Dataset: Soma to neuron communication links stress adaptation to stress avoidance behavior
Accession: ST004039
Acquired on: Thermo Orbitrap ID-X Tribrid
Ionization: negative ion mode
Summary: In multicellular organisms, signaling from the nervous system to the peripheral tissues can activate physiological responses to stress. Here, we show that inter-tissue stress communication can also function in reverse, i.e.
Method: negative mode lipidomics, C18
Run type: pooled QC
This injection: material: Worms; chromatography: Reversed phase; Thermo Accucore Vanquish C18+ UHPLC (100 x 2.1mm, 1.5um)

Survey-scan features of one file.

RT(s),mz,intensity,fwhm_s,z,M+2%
218,277.181,8.2e4,12,-,-
218,453.322,7.9e4,26,-,-
218,297.171,7.8e4,31,-,-
218,555.426,7.4e4,43,-,-
218,420.231,7.2e4,18,-,-
218,609.473,6.9e4,61,-,-
218,541.374,6.9e4,32,-,-
218,258.106,6.3e4,11,-,-
219,285.207,2.4e5,64,-,-
219,467.374,2.3e5,40,1,-
219,652.383,2.0e5,6,-,-
219,353.306,1.7e5,47,1,-
219,282.244,1.6e5,8,-,-
219,483.369,1.5e5,27,-,-
219,437.363,1.4e5,40,-,-
219,960.544,1.4e5,26,1,-
219,371.280,1.2e5,46,-,-
219,427.343,1.2e5,46,-,-
219,581.442,1.1e5,24,-,-
219,461.275,1.0e5,49,-,-
219,399.311,9.5e4,23,-,-
219,451.343,9.5e4,12,-,-
219,513.416,8.5e4,47,-,-
219,471.332,7.7e4,27,-,-
219,942.533,7.6e4,30,-,-
219,341.306,7.5e4,53,-,-
219,471.260,7.3e4,64,-,-
219,611.453,7.0e4,14,-,-
219,403.270,6.6e4,50,-,-
219,497.348,6.6e4,32,-,-
219,485.348,6.5e4,34,-,-
219,397.259,6.1e4,27,-,-
221,369.301,3.0e5,41,1,41
221,295.264,2.9e5,12,-,-
221,311.259,2.7e5,26,-,-
221,564.344,2.2e5,8,-,-
221,455.374,1.9e5,47,-,-
221,439.379,1.7e5,32,1,-
221,748.440,1.5e5,9,1,-
221,385.296,9.4e4,44,-,-
221,846.476,9.0e4,20,-,-
221,539.395,8.6e4,52,-,-
221,666.399,6.7e4,15,-,-
221,481.353,6.1e4,34,-,-
221,527.431,5.9e4,20,-,-
221,625.504,4.6e4,17,-,-
222,397.332,1.9e5,44,-,-
222,511.400,1.3e5,44,-,-
222,495.405,1.1e5,56,-,-
222,604.362,1.1e5,6,-,-
222,515.286,6.0e4,18,-,-
222,828.465,5.8e4,26,-,-
222,399.166,5.3e4,18,-,-
222,411.275,4.3e4,14,-,-
224,405.222,3.1e5,8,1,-
224,744.445,2.0e5,17,-,-
224,738.456,1.9e5,9,-,-
224,720.445,1.7e5,9,-,-
224,525.416,1.4e5,40,-,-
224,353.269,1.4e5,34,-,-
224,388.306,1.2e5,8,-,-
224,412.351,1.1e5,46,-,-
224,671.268,9.5e4,8,-,-
224,357.264,8.6e4,12,-,-
224,491.338,8.5e4,6,-,-
224,383.171,6.8e4,70,-,-
224,527.395,6.1e4,50,-,-
224,457.317,6.1e4,18,-,-
224,455.301,6.0e4,67,-,-
224,683.510,5.3e4,17,-,-
224,564.331,5.2e4,9,-,-
224,273.171,4.8e4,29,-,-
225,327.254,2.8e5,32,-,-
225,517.338,2.6e5,6,-,-
225,299.026,2.1e5,6,-,-
225,795.273,2.1e5,9,1,-
225,469.390,1.9e5,27,-,-
225,681.296,1.9e5,6,-,-
225,739.019,1.5e5,6,-,-
225,395.316,1.5e5,32,-,-
225,367.321,1.4e5,58,-,-
225,926.539,1.3e5,27,-,-
225,481.389,1.2e5,21,-,-
225,567.426,1.1e5,38,-,-
225,433.172,1.0e5,11,-,-
225,523.400,1.0e5,26,-,-
225,757.327,9.6e4,6,-,-
225,493.390,9.3e4,37,-,-
225,620.357,8.4e4,17,-,-
225,952.553,7.7e4,35,-,-
225,569.442,7.6e4,40,-,-
225,553.411,7.5e4,32,-,-
225,830.482,7.3e4,38,-,-
225,949.526,6.4e4,9,-,-
225,611.489,6.2e4,24,-,-
225,375.238,5.8e4,68,-,-
225,379.321,5.7e4,24,-,-
225,649.112,5.6e4,20,-,-
225,452.382,5.6e4,26,-,-
225,390.185,5.5e4,24,-,-
225,576.093,5.4e4,12,-,-
225,274.138,4.7e4,8,-,-
227,503.214,3.7e5,9,1,-
227,359.220,3.0e5,8,-,-
227,464.314,2.4e5,6,-,-
227,358.296,2.2e5,14,-,-
227,325.275,1.8e5,41,-,-
227,409.332,1.5e5,41,-,-
227,280.228,1.4e5,8,-,-
227,497.384,1.3e5,35,-,-
227,411.311,1.3e5,37,-,-
227,423.273,1.2e5,6,-,-
227,567.463,9.2e4,55,-,-
227,423.348,8.5e4,41,-,-
227,565.447,7.9e4,46,-,-
227,483.332,7.9e4,41,-,-
227,583.458,7.4e4,37,-,-
227,888.523,7.3e4,38,-,-
227,639.484,6.7e4,26,-,-
227,583.421,6.1e4,15,-,-
227,555.463,5.8e4,38,-,-
227,443.337,5.5e4,11,-,-
228,411.348,3.1e5,35,-,-
228,382.340,1.9e5,52,-,-
228,676.380,1.3e5,6,-,-
228,590.346,9.1e4,15,-,-
228,465.394,6.9e4,32,-,-
228,526.419,6.5e4,14,-,-
228,409.296,4.9e4,8,-,-
230,692.414,3.0e5,12,1,-
230,553.447,1.1e5,40,-,-
230,453.394,6.2e4,15,-,-
230,289.093,5.3e4,8,-,-
230,974.560,5.2e4,27,-,-
231,427.306,1.9e5,9,-,-
231,414.359,1.3e5,9,-,-
231,642.377,1.1e5,11,-,-
231,746.461,6.7e4,6,-,-
231,606.341,6.3e4,15,-,-
231,529.265,6.1e4,9,-,-
233,575.346,1.8e5,9,-,-
233,592.362,1.2e5,9,-,-
233,369.243,1.2e5,8,-,-
233,788.471,8.6e4,24,-,-
233,520.341,6.7e4,9,-,-
233,770.460,6.4e4,32,-,-
233,597.437,5.8e4,18,-,-
233,507.405,4.9e4,12,-,-
233,310.202,4.3e4,11,-,-
234,481.426,1.1e5,50,-,-
234,478.293,1.0e5,6,-,-
234,527.359,7.0e4,9,-,-
234,535.436,6.7e4,35,-,-
234,334.159,6.5e4,17,-,-
234,339.181,6.2e4,12,-,-
234,443.192,5.3e4,20,-,-
234,593.478,5.1e4,38,-,-
234,623.489,5.0e4,15,-,-
234,859.479,4.3e4,9,-,-
236,910.544,1.5e5,23,-,-
236,683.052,1.1e5,6,-,-
236,634.372,9.1e4,18,-,-
236,439.183,8.0e4,9,-,-
236,916.555,7.0e4,14,-,-
236,547.312,5.5e4,12,-,-
236,445.296,4.7e4,9,-,-
236,852.503,4.7e4,8,-,-
237,451.379,1.6e5,37,-,-
237,327.290,1.2e5,9,-,-
237,355.321,1.0e5,53,-,-
237,337.275,9.1e4,23,-,-
237,674.403,8.9e4,11,-,-
237,616.362,6.9e4,24,-,-
237,772.476,6.3e4,12,-,-
237,360.174,6.1e4,12,-,-
237,561.291,5.9e4,68,-,-
237,532.213,4.9e4,9,-,-
237,884.528,4.6e4,12,-,-
239,313.078,1.7e5,9,-,-
239,425.363,1.2e5,40,-,-
239,812.471,7.5e4,15,-,-
239,469.317,6.9e4,8,-,-
239,886.544,6.8e4,43,-,-
239,341.124,5.3e4,26,-,-
239,611.453,5.2e4,12,-,-
239,415.270,5.2e4,20,-,-
239,587.148,4.8e4,20,-,-
241,461.312,3.1e5,9,1,-
241,491.337,1.8e5,6,-,-
241,463.327,1.7e5,8,-,-
241,501.129,1.3e5,26,1,-
241,630.377,1.3e5,12,-,-
241,718.429,9.4e4,21,-,-
241,561.095,8.2e4,11,-,-
241,814.487,7.1e4,65,-,-
242,450.299,3.8e5,6,-,-
242,335.220,2.0e5,6,-,-
242,509.421,1.5e5,56,-,-
242,539.431,1.1e5,52,-,-
242,876.486,5.7e4,14,-,-
242,782.461,5.4e4,20,-,-
242,441.285,4.4e4,20,-,-
244,435.151,2.8e5,11,-,-
244,455.316,1.1e5,6,-,-
244,914.539,9.4e4,41,1,-
244,564.331,9.0e4,6,-,-
244,680.413,7.9e4,8,-,-
244,911.547,6.2e4,29,-,-
244,485.239,4.8e4,59,-,-
245,402.322,1.6e5,8,-,-
245,666.398,1.3e5,8,-,-
245,784.476,1.2e5,12,-,-
245,259.243,1.1e5,8,-,-
245,679.425,1.0e5,5,-,-
245,808.476,9.1e4,17,-,-
245,860.491,9.1e4,33,-,-
245,595.458,6.1e4,23,-,-
245,429.285,4.4e4,18,-,-
247,313.275,3.4e5,8,-,-
247,452.314,2.8e5,8,-,-
247,359.153,1.7e5,11,-,-
247,429.322,1.7e5,8,-,-
247,457.296,1.0e5,11,-,-
247,541.374,9.5e4,15,-,-
247,660.388,8.6e4,27,-,-
247,511.437,8.0e4,41,-,-
247,842.481,7.6e4,52,-,-
247,403.161,7.2e4,67,-,-
247,353.160,6.6e4,8,-,-
248,562.312,2.1e5,6,-,-
248,395.353,1.4e5,37,-,-
248,758.460,1.0e5,20,-,-
248,734.461,6.7e4,21,-,-
248,559.350,6.6e4,11,-,-
248,427.270,4.9e4,24,-,-
250,506.325,3.1e5,8,-,-
250,578.346,7.6e4,6,-,-
250,569.369,6.9e4,12,-,-
250,786.491,6.5e4,14,-,-
250,426.232,6.2e4,11,-,-
250,299.026,5.3e4,9,-,-
250,459.296,5.0e4,26,-,-
250,501.306,5.0e4,8,-,-
250,473.202,4.9e4,14,-,-
250,471.332,4.7e4,23,-,-
251,569.137,1.8e5,24,1,-
251,826.487,1.1e5,38,-,-
251,900.538,8.4e4,8,-,-
251,545.369,7.3e4,11,-,-
251,505.229,5.4e4,30,-,-
251,330.164,5.4e4,52,-,-
251,890.539,4.9e4,14,-,-
251,517.229,4.3e4,11,-,-
253,329.248,1.6e5,6,-,-
253,323.220,1.6e5,6,-,-
253,372.312,1.3e5,9,-,-
253,930.569,8.7e4,61,-,-
253,904.555,6.4e4,26,-,-
253,559.312,5.3e4,32,-,-
253,525.452,5.1e4,27,-,-
253,447.260,4.9e4,44,-,-
253,577.286,4.9e4,29,-,-
253,301.093,4.5e4,18,-,-
253,432.232,4.5e4,27,-,-
253,529.302,4.4e4,14,-,-
253,543.281,4.3e4,20,-,-
254,476.314,2.2e5,6,-,-
254,443.239,9.3e4,6,-,-
254,583.189,7.7e4,21,-,-
254,844.497,7.5e4,55,-,-
254,447.187,6.9e4,53,-,-
254,618.377,6.8e4,17,-,-
254,383.244,6.7e4,59,-,-
254,415.160,5.8e4,9,-,-
254,507.244,5.7e4,61,-,-
254,623.489,5.1e4,21,-,-
254,397.295,4.8e4,17,-,-
256,293.070,2.3e5,8,-,-
256,609.510,1.3e5,8,-,-
256,391.233,5.1e4,23,-,-
256,483.333,4.9e4,18,-,-
256,487.291,4.8e4,43,-,-
257,465.198,2.1e5,8,-,-
257,604.362,1.3e5,8,-,-
257,596.393,6.8e4,11,-,-
257,854.518,6.6e4,23,-,-
257,358.195,4.8e4,33,-,-
259,255.241,6.1e4,37,-,-
259,390.185,5.5e4,12,-,-
259,802.487,5.1e4,24,-,-
259,453.234,5.1e4,35,-,-
259,305.124,5.0e4,35,-,-
259,311.113,5.0e4,27,-,-
259,581.479,4.3e4,33,-,-
260,892.533,1.2e5,17,1,-
260,706.429,8.2e4,6,-,-
260,798.492,6.9e4,46,-,-
260,898.544,6.7e4,38,-,-
260,952.555,4.7e4,8,-,-
260,498.424,4.7e4,14,-,-
260,816.502,4.5e4,23,-,-
260,396.348,4.3e4,6,-,-
262,507.332,2.5e5,6,-,-
262,473.283,2.0e5,9,1,-
262,421.344,2.0e5,6,-,-
262,382.332,1.7e5,8,-,-
262,606.377,1.5e5,6,-,-
262,650.403,7.6e4,8,-,-
262,888.560,6.7e4,15,-,-
262,597.473,4.8e4,41,-,-
263,618.569,1.1e5,6,-,-
263,409.368,1.0e5,33,-,-
263,796.476,7.4e4,30,-,-
263,431.265,5.2e4,21,-,-
263,625.505,4.7e4,15,-,-
265,584.220,1.1e5,8,-,-
265,563.235,7.7e4,9,-,-
265,635.217,7.5e4,8,-,-
265,519.317,4.5e4,18,-,-
266,359.153,3.3e5,8,-,-
266,494.325,3.2e5,6,-,-
266,441.322,1.1e5,18,-,-
266,459.242,8.4e4,8,-,-
266,542.291,7.2e4,9,-,-
266,485.348,6.7e4,24,-,-
266,932.585,6.4e4,9,-,-
266,427.285,5.8e4,6,-,-
268,432.333,1.7e5,8,-,-
268,404.200,5.8e4,44,-,-
268,513.343,5.0e4,17,-,-
268,300.153,4.8e4,52,-,-
269,894.549,2.9e5,15,1,-
269,546.317,2.7e5,6,-,-
269,918.548,1.9e5,21,1,-
269,531.317,6.2e4,58,-,-
269,341.124,5.3e4,20,-,-
269,455.228,5.2e4,35,-,-
269,880.533,5.2e4,30,-,-
271,493.247,1.3e5,5,-,-
271,479.410,8.4e4,56,-,-
271,942.570,7.6e4,30,-,-
271,523.436,6.9e4,70,-,-
271,830.518,6.3e4,44,-,-
271,383.207,5.4e4,40,-,-
271,510.424,5.0e4,55,-,-
271,455.265,4.5e4,23,-,-
272,367.228,2.2e5,12,-,-
272,293.070,1.2e5,6,-,-
272,427.197,6.8e4,59,-,-
272,868.533,5.9e4,35,-,-
272,501.234,5.6e4,58,-,-
272,914.574,5.5e4,12,-,-
272,403.270,5.3e4,41,-,-
272,786.492,5.2e4,24,-,-
272,288.117,4.6e4,20,-,-
274,548.333,2.0e5,6,-,-
274,327.290,8.8e4,9,-,-
274,389.145,5.8e4,11,-,-
274,551.307,5.6e4,11,-,-
274,547.312,4.9e4,35,-,-
274,539.359,4.4e4,12,-,-
274,527.395,4.4e4,12,-,-
275,267.223,2.9e5,6,-,-
275,398.327,1.8e5,6,-,-
275,267.240,1.3e5,8,-,-
275,870.549,9.2e4,23,-,-
275,481.229,7.4e4,17,-,-
275,443.192,6.3e4,41,-,-
275,332.143,5.9e4,152,-,-
275,405.249,5.6e4,27,-,-
275,413.254,4.4e4,24,-,-
277,619.473,2.6e5,5,-,-
277,403.306,1.9e5,8,-,-
277,928.555,1.6e5,12,1,-
277,431.239,1.3e5,8,-,-
277,912.559,1.1e5,29,-,-
277,497.421,1.1e5,56,1,-
277,876.560,1.0e5,12,-,-
277,900.538,1.0e5,9,-,-
277,499.364,8.2e4,18,-,-
277,523.473,8.1e4,20,-,-
277,427.233,7.9e4,59,-,-
277,274.138,7.5e4,52,-,-
277,475.291,7.4e4,29,-,-
277,483.369,6.5e4,12,-,-
277,515.249,5.8e4,26,-,-
277,315.218,4.7e4,32,-,-
277,445.280,4.7e4,15,-,-
277,591.302,4.5e4,40,-,-
277,583.385,4.5e4,9,-,-
278,644.156,4.3e4,18,-,-
280,577.233,1.9e5,9,1,-
280,917.536,9.7e4,11,-,-
280,390.312,6.8e4,67,-,-
280,604.362,5.2e4,9,-,-
280,393.213,4.3e4,18,-,-
282,313.078,4.0e5,9,-,-
282,943.373,3.1e5,8,1,-
282,515.126,1.6e5,9,-,-
282,297.047,1.2e5,9,-,-
